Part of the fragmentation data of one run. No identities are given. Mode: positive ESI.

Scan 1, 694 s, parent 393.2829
masses: [119.0849, 123.0796, 149.0591, 207.1112, 208.1144, 233.1504, 261.1439, 291.1854, 307.1849, 308.1955, 309.1989, 333.2372, 337.0217, 375.2452]
heights: [6, 4, 7, 4, 4, 3, 5, 3, 4, 28, 100, 5, 8, 48]

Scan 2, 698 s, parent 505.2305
masses: [364.3593, 375.3685, 383.1490, 393.3144, 399.0047, 445.3918, 447.3419, 449.2947, 459.4698, 467.4725, 469.4000, 487.3088, 488.4121, 496.8532]
heights: [10, 13, 10, 89, 13, 20, 21, 15, 14, 43, 16, 100, 26, 24]

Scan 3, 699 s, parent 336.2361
masses: [196.1385, 206.1762, 210.2567, 230.2733, 235.2583, 265.1005, 276.2726, 280.3049, 291.1537, 292.2793, 304.3477, 307.3143, 318.2812, 319.3119]
heights: [10, 4, 4, 5, 6, 5, 5, 22, 100, 7, 10, 5, 75, 33]

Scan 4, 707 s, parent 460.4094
masses: [140.1139, 209.1323, 227.1662, 321.2689, 322.3326, 347.3986, 348.3258, 349.3650, 360.1268, 415.3045, 442.2916, 443.2657]
heights: [12, 2, 1, 31, 1, 9, 100, 4, 1, 1, 3, 7]

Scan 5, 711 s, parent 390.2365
masses: [223.0857, 306.2285, 307.1597, 362.2618, 372.2548]
heights: [4, 100, 17, 6, 2]

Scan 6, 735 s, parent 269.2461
masses: [95.0849, 109.1007, 111.1163, 121.1007, 123.1164, 127.1113, 135.1165, 137.1320, 149.1319, 151.1476, 163.1475, 191.1787, 233.2256, 269.2444]
heights: [42, 100, 28, 29, 92, 30, 28, 59, 48, 30, 41, 45, 37, 74]

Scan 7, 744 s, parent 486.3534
masses: [116.1061, 121.0638, 133.0853, 134.0883, 165.0901, 177.1114, 247.2037, 248.2070, 271.1529, 292.2329, 315.1782, 363.0398, 390.9373, 457.9365]
heights: [18, 18, 100, 15, 26, 41, 12, 12, 31, 20, 21, 10, 9, 9]

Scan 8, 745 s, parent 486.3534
masses: [133.1199, 271.3087, 292.2751, 315.2846, 359.2456, 360.3409, 374.4197, 383.3790, 399.3467, 423.2569, 441.3354, 468.4353, 469.3624, 478.3884]
heights: [12, 9, 24, 27, 32, 72, 14, 9, 92, 11, 100, 41, 76, 16]

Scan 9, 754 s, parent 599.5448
masses: [140.0599, 348.3406, 374.4196, 460.4652, 461.4391, 487.4762, 488.4268, 570.0547, 581.5286, 582.4545]
heights: [5, 6, 2, 61, 3, 100, 4, 2, 8, 2]

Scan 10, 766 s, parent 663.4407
masses: [551.3855, 603.4448, 607.3991, 646.4266, 647.3615, 654.9477]
heights: [5, 60, 20, 100, 2, 2]

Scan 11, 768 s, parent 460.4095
masses: [140.0992, 227.2011, 321.2995, 322.2892, 347.3462, 348.3521, 349.3989, 397.3692, 404.2663, 407.2583, 415.4100, 425.3724, 442.3838, 443.3565]
heights: [12, 3, 28, 2, 8, 100, 9, 2, 3, 1, 3, 3, 8, 34]

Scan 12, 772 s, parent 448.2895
masses: [141.1618, 142.1670, 289.2769, 290.2611, 308.2518, 342.1291, 385.3596, 390.2493, 393.1449, 403.3384, 430.3516, 431.3425, 439.8324, 440.4399]
heights: [5, 3, 5, 3, 4, 3, 3, 100, 3, 5, 15, 14, 12, 4]

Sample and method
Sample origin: Homo sapiens
Mass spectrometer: LTQ Orbitrap Velos
Sample: material: primary human microvascular endothelial cells; treatment: icMERS-CoV infection; time: 12 h; extract: MPLEx chloroform phase (lipids); method: lipidomics, positive mode, HSS T3 column, LTQ Orbitrap Velos
Project: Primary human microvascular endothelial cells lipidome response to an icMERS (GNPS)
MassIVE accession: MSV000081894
